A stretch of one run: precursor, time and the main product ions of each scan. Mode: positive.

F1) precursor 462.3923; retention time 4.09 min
113.0988(42%); 125.0249(41%); 131.0867(32%); 133.0673(43%); 134.0977(38%); 138.1024(40%); 145.0659(34%); 150.1039(36%); 171.1108(34%); 203.1381(59%); 215.1085(33%); 216.0873(36%); 225.0389(33%); 248.1327(43%); 259.2062(38%); 291.1476(35%); 299.1509(33%); 302.1985(55%); 303.1992(34%); 307.9995(34%); 312.0110(37%); 325.2314(42%); 342.2256(33%); 350.1789(36%); 364.7159(38%); 374.2302(100%); 376.2182(33%); 383.0653(37%); 387.1267(33%); 416.2279(38%); 417.2291(49%); 418.2599(72%); 432.2754(33%); 444.2744(33%); 445.2051(33%); 459.2779(38%)

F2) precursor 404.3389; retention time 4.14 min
96.0960(6%); 100.1148(5%); 107.0466(5%); 123.0810(5%); 128.0806(6%); 134.0576(12%); 134.0768(7%); 135.0688(10%); 140.9890(5%); 144.1372(5%); 154.0918(5%); 157.0829(5%); 181.0985(6%); 186.1017(6%); 188.1160(6%); 199.1500(5%); 238.0891(5%); 239.1777(7%); 244.1300(5%); 247.1303(6%); 252.1263(5%); 252.1611(7%); 255.1747(5%); 278.9652(6%); 281.1321(9%); 288.1606(23%); 289.1645(35%); 290.1682(8%); 308.1819(6%); 334.1595(5%); 345.2038(5%); 364.1750(5%); 371.4541(5%); 372.2156(100%); 373.2197(28%); 378.1638(6%)

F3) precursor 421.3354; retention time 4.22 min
107.0528(29%); 133.0649(34%); 139.0041(35%); 140.1040(100%); 145.1065(36%); 161.0914(30%); 172.1378(31%); 177.1290(34%); 181.1026(29%); 183.1033(37%); 185.1257(30%); 190.0124(41%); 227.1423(36%); 237.1781(29%); 247.0804(33%); 252.1264(30%); 256.9778(29%); 267.1341(72%); 274.0085(32%); 284.1544(30%); 299.1909(35%); 303.1775(30%); 321.1743(29%); 324.1806(30%); 325.2061(30%); 344.1780(32%); 357.1507(34%); 374.2324(30%); 376.1868(36%); 383.0807(37%); 390.2671(58%); 394.2932(30%); 402.2272(58%); 418.2779(51%); 419.2405(61%); 419.2695(69%)

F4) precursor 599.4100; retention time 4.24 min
173.0529(36%); 174.0465(38%); 191.0645(35%); 200.1173(38%); 209.0343(39%); 213.0743(45%); 241.1636(35%); 271.1993(38%); 277.0972(48%); 293.0862(41%); 295.1135(39%); 299.1127(48%); 323.1498(99%); 325.2492(44%); 329.2162(40%); 333.1637(36%); 334.1597(66%); 342.1481(44%); 381.1473(42%); 384.0550(37%); 397.1792(41%); 399.1655(82%); 399.2481(37%); 401.0793(38%); 401.2228(37%); 409.0092(40%); 409.1758(100%); 455.1736(38%); 455.2076(36%); 487.2478(37%); 489.1825(36%); 532.2427(36%); 550.3543(39%); 560.2441(44%); 597.2493(44%); 597.3173(38%)

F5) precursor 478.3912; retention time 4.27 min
121.0669(12%); 143.0593(16%); 154.0844(16%); 158.9665(13%); 169.9800(18%); 177.9801(13%); 187.0540(16%); 212.0400(15%); 220.1457(13%); 224.1409(13%); 240.0922(18%); 241.1232(15%); 266.1692(13%); 280.0430(13%); 284.8859(13%); 287.1273(13%); 312.1758(14%); 316.2112(47%); 329.6674(17%); 336.2106(15%); 350.1635(13%); 356.1845(13%); 356.2108(13%); 373.2165(14%); 379.2186(19%); 390.2727(14%); 400.1509(13%); 401.2083(16%); 404.2416(14%); 436.3002(31%); 446.2885(16%); 452.1258(16%); 456.5584(14%); 472.2277(13%); 476.2394(13%); 476.2967(100%)

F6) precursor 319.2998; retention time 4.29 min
87.0141(30%); 109.1009(33%); 113.0903(38%); 119.0848(41%); 127.0377(39%); 129.0712(36%); 133.1016(29%); 142.0843(60%); 143.0845(34%); 153.0314(33%); 156.0321(37%); 162.9716(100%); 165.0684(30%); 171.1210(30%); 177.1634(34%); 180.9874(34%); 182.1063(34%); 182.9875(35%); 184.9741(34%); 188.9522(34%); 193.0500(33%); 195.1738(31%); 208.1346(33%); 222.9865(33%); 229.0537(32%); 239.1158(40%); 240.9855(60%); 243.1950(33%); 256.1298(38%); 261.1792(83%); 262.1788(31%); 277.1594(37%); 291.0014(37%); 299.1575(43%); 317.1745(33%); 317.2184(33%)

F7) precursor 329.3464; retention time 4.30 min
91.0490(6%); 97.1072(7%); 107.0837(7%); 125.0983(7%); 129.0621(6%); 137.0589(21%); 137.1314(8%); 151.0722(6%); 165.0914(6%); 171.1175(17%); 173.0476(6%); 179.1076(6%); 199.1643(7%); 201.1320(7%); 211.0849(6%); 213.1223(6%); 215.1345(7%); 215.9818(7%); 219.2181(17%); 231.1709(16%); 232.1831(6%); 237.1596(9%); 237.2190(14%); 249.0392(6%); 249.1366(6%); 249.1906(10%); 251.1320(6%); 251.1888(7%); 253.1543(7%); 271.1861(6%); 277.1800(100%); 278.1805(35%); 279.1787(10%); 289.1339(8%); 289.1609(6%); 311.2570(25%)

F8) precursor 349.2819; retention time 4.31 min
107.0447(38%); 107.0817(43%); 113.0925(41%); 118.0469(53%); 121.0990(41%); 139.9796(40%); 140.1421(42%); 145.0982(38%); 149.0962(44%); 161.1369(43%); 184.1092(43%); 199.1081(42%); 213.1270(40%); 221.0830(43%); 224.1085(42%); 235.0775(47%); 237.2234(48%); 241.2039(40%); 244.0805(51%); 248.8699(41%); 248.9672(42%); 256.1396(43%); 259.0915(46%); 260.0662(43%); 269.7562(42%); 274.0865(60%); 301.1747(43%); 301.8520(41%); 304.1417(40%); 311.2943(52%); 312.2536(40%); 313.1545(41%); 331.2162(43%); 346.2722(44%); 347.1866(61%); 347.2129(100%)

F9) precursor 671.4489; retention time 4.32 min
134.1000(17%); 148.0290(19%); 173.1079(17%); 174.1358(18%); 188.1736(17%); 195.0618(52%); 196.0642(16%); 213.9979(20%); 223.0933(37%); 239.1714(19%); 281.0984(100%); 299.1078(36%); 309.1295(45%); 313.2038(18%); 323.2177(20%); 344.1795(17%); 347.1467(17%); 349.1934(77%); 350.1917(20%); 351.2522(20%); 367.1340(33%); 369.2621(18%); 375.9438(16%); 385.1475(68%); 395.1677(46%); 436.9883(18%); 453.1749(26%); 471.1824(35%); 481.2028(17%); 482.2095(18%); 557.2304(17%); 557.2809(15%); 563.1875(16%); 567.2388(39%); 595.9582(19%); 668.4199(20%)

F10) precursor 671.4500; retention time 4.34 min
104.1247(14%); 109.0637(10%); 142.1090(12%); 185.8468(10%); 195.0623(73%); 213.0737(40%); 223.0923(40%); 274.1999(11%); 281.1007(100%); 282.1022(27%); 299.1104(33%); 300.1152(15%); 309.1301(76%); 310.1342(18%); 311.1384(11%); 339.6975(10%); 347.2432(11%); 349.1927(20%); 364.1234(16%); 367.1382(24%); 370.2666(11%); 385.1481(43%); 386.1497(18%); 395.1656(46%); 396.1717(24%); 453.1678(21%); 454.1707(15%); 471.1841(50%); 472.1859(20%); 481.2029(33%); 482.2110(24%); 491.1126(11%); 557.2304(12%); 567.2443(22%); 568.2418(12%); 669.3644(15%)

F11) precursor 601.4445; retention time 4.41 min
128.8836(29%); 128.9582(26%); 180.9821(30%); 181.1214(35%); 195.1043(30%); 219.1402(31%); 233.1438(27%); 274.1760(30%); 282.1050(29%); 293.2156(33%); 306.1995(25%); 312.1268(25%); 315.1400(26%); 331.1797(46%); 331.2340(31%); 337.1931(31%); 343.1831(35%); 381.2327(26%); 385.1906(34%); 391.1265(25%); 404.1778(28%); 415.2669(25%); 440.1595(26%); 472.2453(25%); 481.1653(27%); 498.0469(29%); 519.2837(43%); 520.2781(38%); 530.1923(26%); 541.2049(26%); 565.3214(100%); 566.3245(32%); 575.6903(25%); 598.3752(91%); 599.2675(59%); 599.3707(39%)

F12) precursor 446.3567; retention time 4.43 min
99.0782(37%); 131.0958(36%); 139.1120(35%); 142.0804(35%); 158.1165(69%); 170.1203(41%); 174.0464(39%); 183.1167(43%); 197.1416(36%); 205.1174(43%); 234.1038(40%); 262.0428(46%); 286.0427(37%); 289.1542(43%); 292.9435(37%); 308.1282(36%); 311.1534(38%); 315.1647(43%); 316.0945(37%); 320.1408(43%); 345.2174(37%); 349.6686(51%); 357.1243(40%); 361.1331(41%); 365.1300(37%); 376.1635(36%); 381.1990(40%); 387.2516(39%); 401.2386(37%); 404.2339(36%); 409.1968(37%); 412.2157(37%); 428.2323(46%); 428.2608(63%); 436.6885(42%); 444.2455(100%)

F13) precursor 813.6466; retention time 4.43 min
140.0996(28%); 159.1147(29%); 163.1107(45%); 175.1087(36%); 181.0865(28%); 207.1196(28%); 209.0834(31%); 211.1023(35%); 237.1076(35%); 253.0626(30%); 351.2495(38%); 401.1829(30%); 405.0665(34%); 405.2628(46%); 408.2126(28%); 414.1606(28%); 429.1981(29%); 432.2714(100%); 433.2796(66%); 434.2908(29%); 441.1370(29%); 446.2479(30%); 458.2483(40%); 474.2175(33%); 487.2360(28%); 493.3682(32%); 494.1730(28%); 498.2293(51%); 499.2779(33%); 528.3748(30%); 569.0963(30%); 587.1682(29%); 674.2665(28%); 758.4156(32%); 799.5123(29%); 811.2084(28%)

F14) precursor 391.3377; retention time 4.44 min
131.0251(56%); 133.0328(53%); 144.0393(46%); 147.1199(49%); 168.0450(59%); 168.9982(59%); 175.1060(50%); 185.1230(52%); 204.0779(57%); 217.1269(58%); 223.1292(100%); 223.2036(50%); 239.0912(47%); 243.0896(56%); 254.1337(58%); 255.0863(48%); 294.2319(48%); 298.9580(47%); 299.1369(50%); 302.2772(54%); 307.1451(50%); 311.1712(50%); 313.1331(51%); 326.2117(59%); 329.1006(49%); 334.2178(52%); 334.2469(48%); 340.1558(53%); 340.1888(49%); 343.2274(52%); 351.2295(51%); 357.1393(60%); 376.2369(52%); 380.7588(70%); 381.1744(47%); 389.2296(96%)

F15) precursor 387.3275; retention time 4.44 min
131.0502(46%); 132.1000(100%); 141.0670(46%); 143.0832(51%); 149.0426(60%); 149.0961(53%); 155.1063(54%); 156.0098(55%); 168.0321(44%); 170.1229(70%); 184.1118(53%); 185.1420(51%); 187.0395(48%); 189.1301(44%); 195.0877(46%); 212.1010(46%); 213.0468(63%); 214.9915(47%); 224.1172(45%); 226.0249(56%); 227.0373(45%); 229.1501(59%); 251.0690(56%); 265.1606(47%); 269.1059(46%); 279.0716(59%); 279.1714(57%); 281.1700(60%); 291.1678(55%); 307.2067(48%); 314.0141(51%); 315.0517(46%); 317.1604(70%); 328.1699(63%); 346.1979(49%); 376.2600(49%)

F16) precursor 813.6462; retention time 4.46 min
128.0018(18%); 151.1100(19%); 164.1085(19%); 165.0659(17%); 216.1018(28%); 224.1022(17%); 226.9534(19%); 239.1159(19%); 281.1533(22%); 285.1213(23%); 290.1534(18%); 292.1977(19%); 319.1162(20%); 327.1253(23%); 357.0755(21%); 368.1747(18%); 377.2539(18%); 391.2919(21%); 392.2530(19%); 403.6900(18%); 432.2717(100%); 433.2756(52%); 443.1666(17%); 461.2182(20%); 478.3279(17%); 481.2571(18%); 484.0289(18%); 498.2292(21%); 507.0540(18%); 514.1182(19%); 514.2869(18%); 542.2982(18%); 546.3374(22%); 596.3174(20%); 800.0585(23%); 810.6530(19%)

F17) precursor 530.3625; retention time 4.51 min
146.0912(42%); 149.0616(99%); 149.0976(42%); 175.1485(51%); 177.0878(49%); 182.1462(44%); 190.1224(47%); 206.0792(100%); 220.0960(59%); 221.1187(66%); 230.1306(48%); 231.1097(53%); 238.2185(49%); 241.1144(52%); 251.0997(48%); 253.1548(47%); 255.1121(63%); 257.1472(57%); 330.1923(44%); 365.1496(49%); 400.1399(46%); 408.1369(48%); 413.0645(47%); 416.7003(46%); 417.1758(44%); 422.1248(56%); 423.2539(44%); 431.1800(45%); 453.2043(47%); 461.2957(56%); 468.2457(44%); 484.2765(88%); 493.2805(44%); 493.3513(43%); 495.7144(51%); 514.3154(46%)

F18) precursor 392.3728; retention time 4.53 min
105.0713(18%); 119.0807(26%); 121.1060(18%); 122.1052(19%); 124.0768(16%); 140.1085(26%); 142.9431(20%); 148.0001(14%); 149.0224(15%); 149.0940(17%); 158.1226(16%); 172.1349(16%); 177.0155(16%); 177.0907(69%); 182.9879(14%); 201.1240(33%); 214.1455(15%); 223.1286(17%); 224.1314(28%); 263.1536(18%); 264.1691(100%); 274.0860(15%); 277.1044(19%); 280.1638(16%); 281.1694(33%); 293.1651(22%); 317.1682(18%); 331.1504(28%); 334.2271(15%); 348.3162(17%); 353.1331(19%); 355.1404(18%); 363.1296(15%); 365.1310(16%); 375.2078(16%); 390.1606(24%)

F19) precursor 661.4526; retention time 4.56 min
132.0296(5%); 147.0406(6%); 151.9824(5%); 159.0824(8%); 177.0896(20%); 178.1027(5%); 179.9079(5%); 195.0746(5%); 203.0845(5%); 211.0565(5%); 213.1286(5%); 239.0648(74%); 240.0705(19%); 249.1654(9%); 295.1823(5%); 332.1590(5%); 351.2501(5%); 353.1331(100%); 354.1357(11%); 388.7264(5%); 392.2301(5%); 424.0934(7%); 429.2568(5%); 432.1350(5%); 432.1706(6%); 432.2719(7%); 447.2530(7%); 449.4694(5%); 505.1836(5%); 531.2525(5%); 591.3189(5%); 604.2757(5%); 613.3250(6%); 624.1158(7%); 658.2881(8%); 659.0906(12%)

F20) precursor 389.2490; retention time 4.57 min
98.8784(7%); 99.9658(7%); 105.0708(7%); 119.0847(13%); 133.1019(6%); 140.1072(14%); 143.0859(6%); 147.0414(6%); 149.0576(7%); 149.0940(6%); 150.0261(8%); 151.1127(6%); 151.1445(7%); 155.1017(7%); 159.0772(12%); 162.0624(6%); 172.1329(11%); 177.0905(100%); 178.0933(8%); 190.1362(7%); 207.0736(13%); 214.1428(8%); 217.0797(7%); 227.1278(8%); 228.1396(8%); 253.1011(8%); 255.1727(7%); 264.1677(15%); 300.2278(6%); 317.2320(7%); 331.0790(6%); 331.1487(10%); 360.2604(12%); 371.2651(7%); 387.2005(7%); 387.2417(14%)

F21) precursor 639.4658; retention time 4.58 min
135.1159(2%); 144.0609(3%); 144.0848(2%); 150.0551(2%); 158.0698(4%); 177.0900(28%); 178.0957(8%); 182.0287(2%); 186.1348(2%); 187.0751(2%); 194.1412(2%); 200.8585(3%); 206.1100(2%); 217.0823(9%); 218.0872(4%); 300.2982(2%); 320.6825(3%); 325.0771(2%); 331.1502(100%); 331.2277(2%); 332.1533(19%); 333.1567(5%); 334.1562(3%); 335.1610(2%); 335.2144(3%); 353.1419(2%); 353.2130(2%); 387.1306(2%); 392.2769(2%); 430.2380(2%); 432.2961(3%); 433.2718(3%); 449.0512(2%); 481.2574(3%); 510.1329(2%); 561.1869(2%)

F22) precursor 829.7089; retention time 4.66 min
140.9587(3%); 205.1291(3%); 254.8868(3%); 263.0753(3%); 283.0123(3%); 287.9347(4%); 301.1028(3%); 315.3740(4%); 335.0341(3%); 344.2170(3%); 346.1803(3%); 366.2421(3%); 382.2423(3%); 391.2338(3%); 393.2675(3%); 397.1982(3%); 418.2602(3%); 420.2265(12%); 421.2305(5%); 422.2232(5%); 424.2007(3%); 431.2718(3%); 432.2720(100%); 433.2755(32%); 434.2691(5%); 448.2511(3%); 454.4702(3%); 461.2364(3%); 503.2133(3%); 508.1626(3%); 526.7992(3%); 575.1094(3%); 611.2866(3%); 661.1762(3%); 761.4128(3%); 827.9080(3%)

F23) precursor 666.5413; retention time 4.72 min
123.0770(37%); 146.0698(39%); 155.0845(41%); 179.1109(40%); 181.9397(60%); 187.1163(43%); 217.1049(40%); 253.1678(37%); 267.1874(37%); 284.1384(40%); 343.1768(40%); 410.3154(42%); 422.2393(44%); 432.2689(53%); 433.2534(38%); 440.2485(81%); 443.2265(52%); 447.2545(100%); 463.2621(52%); 468.2476(61%); 469.1038(42%); 477.1853(41%); 479.3308(57%); 485.2964(43%); 489.3071(37%); 501.2022(53%); 503.4769(48%); 522.2874(40%); 546.3223(94%); 547.3279(77%); 567.3121(79%); 629.3724(39%); 638.3901(88%); 639.3874(52%); 645.8135(40%); 653.3911(39%)

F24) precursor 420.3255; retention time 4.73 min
110.1138(67%); 135.0746(51%); 159.0851(47%); 162.0860(51%); 169.1023(44%); 178.1268(52%); 180.0976(62%); 185.1276(50%); 191.1063(54%); 212.0987(52%); 219.1026(52%); 220.1731(47%); 228.1007(73%); 230.1098(43%); 236.0737(61%); 253.1710(48%); 257.8502(59%); 290.2052(100%); 293.2029(47%); 297.1835(49%); 301.1237(56%); 302.0879(46%); 303.1830(83%); 333.1828(64%); 334.1825(47%); 337.6693(57%); 341.6750(72%); 342.1748(58%); 342.6757(48%); 355.0225(77%); 373.7063(50%); 376.2505(48%); 387.2333(84%); 397.6961(44%); 413.2431(46%); 417.2607(48%)

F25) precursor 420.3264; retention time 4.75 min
85.0705(16%); 109.0971(17%); 162.1492(14%); 162.9993(14%); 173.0925(14%); 223.2011(17%); 225.1617(14%); 237.1113(20%); 250.1528(14%); 251.1358(14%); 262.0306(17%); 263.1560(15%); 269.1327(21%); 281.1339(16%); 290.2087(100%); 296.1576(14%); 298.1782(16%); 299.2065(18%); 301.2202(15%); 311.6742(17%); 317.2321(19%); 328.1707(14%); 341.6759(61%); 342.1735(32%); 342.2011(24%); 342.6718(17%); 343.1729(34%); 369.1728(17%); 372.0076(15%); 372.1497(19%); 383.7128(15%); 386.2312(15%); 387.2527(14%); 391.2022(16%); 417.2354(31%); 418.2601(20%)

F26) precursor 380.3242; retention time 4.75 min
113.0990(8%); 131.0460(7%); 140.0434(7%); 140.1047(16%); 143.0812(7%); 157.0135(7%); 158.1173(11%); 163.0729(7%); 188.1432(7%); 190.0732(8%); 203.0704(7%); 219.1172(8%); 225.1266(7%); 226.1114(7%); 228.1998(7%); 240.1361(6%); 243.1460(7%); 246.1403(7%); 257.0626(11%); 260.1303(7%); 265.1386(7%); 269.1410(14%); 270.1097(6%); 275.1303(8%); 278.1484(7%); 284.1953(8%); 319.2307(7%); 341.1373(6%); 341.6777(100%); 341.8717(7%); 342.1788(44%); 342.6760(16%); 343.1777(8%); 353.1280(12%); 360.2534(11%); 378.1866(7%)

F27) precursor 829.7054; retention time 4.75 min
151.0908(3%); 169.0478(2%); 228.0315(3%); 248.1300(3%); 263.7536(3%); 269.1621(3%); 290.2047(5%); 320.3304(2%); 325.0598(2%); 341.6742(3%); 375.2426(3%); 382.2328(2%); 393.2635(3%); 399.0860(3%); 401.1360(3%); 414.2639(5%); 415.2615(2%); 418.2824(3%); 420.2249(15%); 421.2285(9%); 422.2208(4%); 423.2235(3%); 428.2433(2%); 430.2429(3%); 432.2710(100%); 433.2723(32%); 434.2788(3%); 435.2827(2%); 436.0661(4%); 437.1930(3%); 438.2005(3%); 508.3600(3%); 513.1813(3%); 631.4806(3%); 752.1118(2%); 768.4576(3%)

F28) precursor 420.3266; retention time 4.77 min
105.8684(15%); 111.0388(15%); 112.0540(15%); 129.0717(13%); 136.9918(13%); 143.0861(18%); 161.1273(13%); 162.0937(16%); 166.0907(14%); 172.0653(15%); 219.0555(18%); 225.1261(17%); 253.9348(15%); 255.1540(14%); 277.1047(14%); 278.1492(22%); 279.1657(13%); 286.8284(20%); 290.2073(100%); 291.2135(26%); 306.1740(13%); 309.1781(16%); 309.2096(14%); 319.1279(15%); 341.6775(48%); 341.9872(18%); 342.1884(27%); 342.3333(17%); 377.1111(19%); 378.1978(14%); 380.7175(13%); 381.3934(15%); 387.2765(13%); 398.0336(13%); 402.3290(13%); 418.7185(13%)

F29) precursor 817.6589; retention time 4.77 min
201.2117(1%); 219.1439(1%); 257.1541(1%); 268.7740(1%); 285.1827(1%); 290.2080(16%); 291.2109(4%); 292.2163(2%); 319.1493(1%); 325.1785(1%); 341.6730(1%); 377.1420(1%); 393.2994(1%); 417.2590(1%); 420.2270(100%); 421.2299(33%); 421.7740(1%); 422.2231(39%); 423.2261(10%); 424.1190(1%); 441.2026(1%); 451.0535(1%); 597.2965(1%)

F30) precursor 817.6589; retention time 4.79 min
225.7927(1%); 287.1524(1%); 290.2081(13%); 291.2119(4%); 330.8337(1%); 332.9073(1%); 341.6870(1%); 398.3081(1%); 417.2694(1%); 418.2560(1%); 420.1608(1%); 420.2278(100%); 421.2293(26%); 422.2243(28%); 423.2283(9%); 424.2267(2%); 462.1823(1%); 559.4039(2%); 584.3052(1%); 663.8759(1%); 666.3790(2%); 798.6274(1%); 815.3718(1%)

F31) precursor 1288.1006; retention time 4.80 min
100.1071(5%); 241.1832(5%); 316.1757(4%); 333.1822(6%); 335.1895(6%); 336.1905(5%); 353.2480(4%); 376.2232(4%); 418.2250(4%); 432.2497(8%); 517.2975(8%); 527.3229(6%); 529.7092(5%); 531.3130(9%); 532.3212(7%); 533.3291(4%); 545.3167(4%); 559.2956(4%); 594.3342(5%); 610.6534(4%); 617.4064(4%); 626.3716(7%); 644.3990(100%); 645.4050(26%); 646.4016(12%); 647.4070(5%); 648.3963(4%); 666.3848(11%); 667.3808(4%); 668.3739(6%); 668.4277(4%); 684.3525(5%); 887.3918(4%); 896.1693(4%); 897.2836(4%); 914.3650(5%)

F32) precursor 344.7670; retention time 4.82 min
100.1093(6%); 144.0734(6%); 152.1472(7%); 166.1935(9%); 171.0021(6%); 171.1166(6%); 203.1162(7%); 220.1060(7%); 226.1217(6%); 229.1391(8%); 229.1994(6%); 239.1077(7%); 252.2129(6%); 257.0598(9%); 269.1431(7%); 270.2706(7%); 280.1610(6%); 282.7819(7%); 287.1557(6%); 293.0772(6%); 301.1685(7%); 314.1707(7%); 315.1697(6%); 316.6942(7%); 319.6653(7%); 320.6842(12%); 321.1828(7%); 327.2310(7%); 328.1813(7%); 335.1950(8%); 341.6754(25%); 342.1798(100%); 342.6796(50%); 343.1924(25%); 343.2051(16%)

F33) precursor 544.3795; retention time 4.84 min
169.0974(11%); 177.0891(100%); 178.0916(10%); 206.0784(17%); 207.1435(10%); 217.0488(11%); 217.0791(25%); 217.1221(10%); 218.0879(10%); 226.9514(10%); 258.0775(11%); 268.1190(13%); 279.1461(10%); 287.0547(11%); 289.1049(10%); 294.1958(10%); 317.1373(25%); 318.1393(21%); 325.1466(11%); 334.6780(14%); 341.6782(11%); 343.0594(12%); 350.1542(16%); 366.1021(11%); 367.2490(10%); 371.1761(10%); 385.2081(10%); 414.1909(10%); 472.2649(10%); 498.4980(11%); 499.0046(15%); 507.4987(10%); 509.9957(11%); 522.9934(16%); 535.2197(11%); 542.4304(11%)

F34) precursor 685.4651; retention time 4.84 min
109.1041(44%); 111.0432(37%); 149.0992(41%); 155.0104(41%); 164.1194(41%); 178.0979(39%); 189.0954(41%); 195.1136(40%); 207.1378(39%); 209.0828(47%); 223.0957(63%); 237.1149(39%); 264.0291(74%); 281.1012(41%); 295.1160(66%); 296.1190(74%); 299.1134(45%); 307.1349(42%); 309.1362(89%); 310.1555(46%); 316.1067(46%); 323.1449(75%); 381.1520(48%); 382.1524(48%); 394.1252(41%); 395.1649(41%); 410.1814(66%); 485.1976(54%); 495.2274(67%); 563.1190(38%); 572.3413(44%); 608.8058(46%); 626.7103(39%); 663.0313(42%); 682.3632(89%); 683.3666(100%)

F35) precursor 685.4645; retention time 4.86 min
106.9608(25%); 109.0933(26%); 223.0921(48%); 223.1186(30%); 231.0805(26%); 237.1111(29%); 281.0943(55%); 292.1823(40%); 295.1163(61%); 296.1187(52%); 299.1083(52%); 309.1296(70%); 316.1742(32%); 323.0511(27%); 323.1461(65%); 331.1418(28%); 367.1371(45%); 381.1519(37%); 382.1587(35%); 395.1628(76%); 396.0836(28%); 399.1610(26%); 409.1897(100%); 412.2496(26%); 426.0484(31%); 485.1920(47%); 495.2215(57%); 507.2809(30%); 513.3047(28%); 554.7592(34%); 581.2656(48%); 654.3597(26%); 681.4307(27%); 682.3477(40%); 683.1252(26%); 683.3885(27%)

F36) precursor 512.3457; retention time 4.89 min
122.0595(24%); 124.9923(23%); 155.0900(23%); 162.0561(23%); 163.0816(26%); 172.1389(29%); 177.0888(100%); 178.1051(28%); 217.0814(41%); 245.1557(24%); 249.1790(30%); 279.0701(31%); 279.1432(30%); 317.1315(66%); 318.1348(38%); 325.0395(25%); 333.9835(24%); 334.1304(29%); 341.6828(24%); 352.2208(26%); 385.6932(28%); 403.1489(25%); 406.2128(25%); 409.2452(23%); 415.1155(28%); 419.2329(25%); 446.3126(24%); 452.1543(24%); 465.6807(31%); 467.2151(24%); 468.1102(24%); 470.2180(25%); 481.8015(26%); 492.3048(36%); 509.2597(23%); 509.8167(25%)

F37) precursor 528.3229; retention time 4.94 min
88.1152(47%); 105.0676(79%); 117.0508(53%); 128.1039(42%); 137.9208(52%); 148.0806(39%); 151.0718(39%); 161.0873(46%); 177.0864(56%); 179.0848(41%); 205.1580(46%); 221.0754(48%); 230.1317(44%); 240.1370(46%); 246.1163(40%); 270.0650(45%); 270.1173(47%); 287.0349(43%); 291.0609(48%); 297.1218(42%); 298.1208(47%); 300.1136(49%); 310.1700(41%); 311.6754(46%); 312.1076(44%); 338.1533(39%); 373.2460(42%); 376.6987(60%); 396.2394(40%); 401.1694(40%); 429.1142(43%); 433.1015(52%); 461.2722(60%); 525.3020(100%); 525.7214(49%); 526.3019(58%)

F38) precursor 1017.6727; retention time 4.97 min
134.0939(1%); 177.0892(1%); 223.1337(1%); 300.0999(1%); 324.1182(1%); 330.1867(1%); 332.1423(1%); 369.0366(1%); 369.2852(1%); 384.7871(1%); 395.2605(1%); 397.1421(1%); 407.9218(1%); 429.4566(1%); 456.2683(1%); 509.1986(2%); 512.2213(9%); 513.2271(3%); 515.2275(1%); 525.2905(1%); 526.2469(1%); 528.1980(100%); 528.3010(1%); 529.2017(30%); 530.2006(13%); 531.2044(2%); 539.2889(1%); 609.1654(1%); 691.4940(1%); 695.2354(1%); 748.7077(1%); 754.3431(1%); 795.2806(1%); 872.4177(1%)

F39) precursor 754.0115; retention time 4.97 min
91.0535(13%); 159.0781(12%); 177.0924(54%); 178.0929(14%); 226.9548(17%); 232.0467(13%); 253.1877(15%); 268.1292(12%); 279.1757(12%); 281.0984(13%); 324.1110(12%); 335.1265(12%); 385.1464(13%); 394.3076(12%); 395.1610(28%); 396.1726(13%); 429.1432(12%); 447.2058(13%); 471.1838(32%); 481.2034(25%); 484.1731(12%); 509.2152(100%); 509.7189(92%); 510.2160(55%); 511.2017(18%); 511.7107(12%); 528.1893(31%); 529.1954(17%); 551.6984(12%); 557.2290(14%); 567.2327(16%); 576.2003(12%); 643.2560(12%); 653.2769(17%); 654.2827(14%); 741.3139(22%)

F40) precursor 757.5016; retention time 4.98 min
159.0831(22%); 163.1270(17%); 177.0882(33%); 178.0921(30%); 213.0698(16%); 223.0920(20%); 234.0426(16%); 271.2109(17%); 281.0983(45%); 282.0983(34%); 299.1117(37%); 309.1307(55%); 315.1032(25%); 367.1327(50%); 385.1484(43%); 386.1518(18%); 395.1676(100%); 396.1762(20%); 444.2005(16%); 453.1738(33%); 454.1709(26%); 457.6807(16%); 471.1805(22%); 481.2033(39%); 488.8775(17%); 497.2689(16%); 509.2192(70%); 509.7131(64%); 510.2179(29%); 539.2630(18%); 557.2197(29%); 567.2407(52%); 568.2430(21%); 643.2602(34%); 653.2729(23%); 654.2699(25%)

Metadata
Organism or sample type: Cyanobacteria
MS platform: maXis
Preparation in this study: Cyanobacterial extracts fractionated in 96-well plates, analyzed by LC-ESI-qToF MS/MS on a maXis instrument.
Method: LC-ESI-qToF MS/MS, maXis
Study: Cyanobacteria
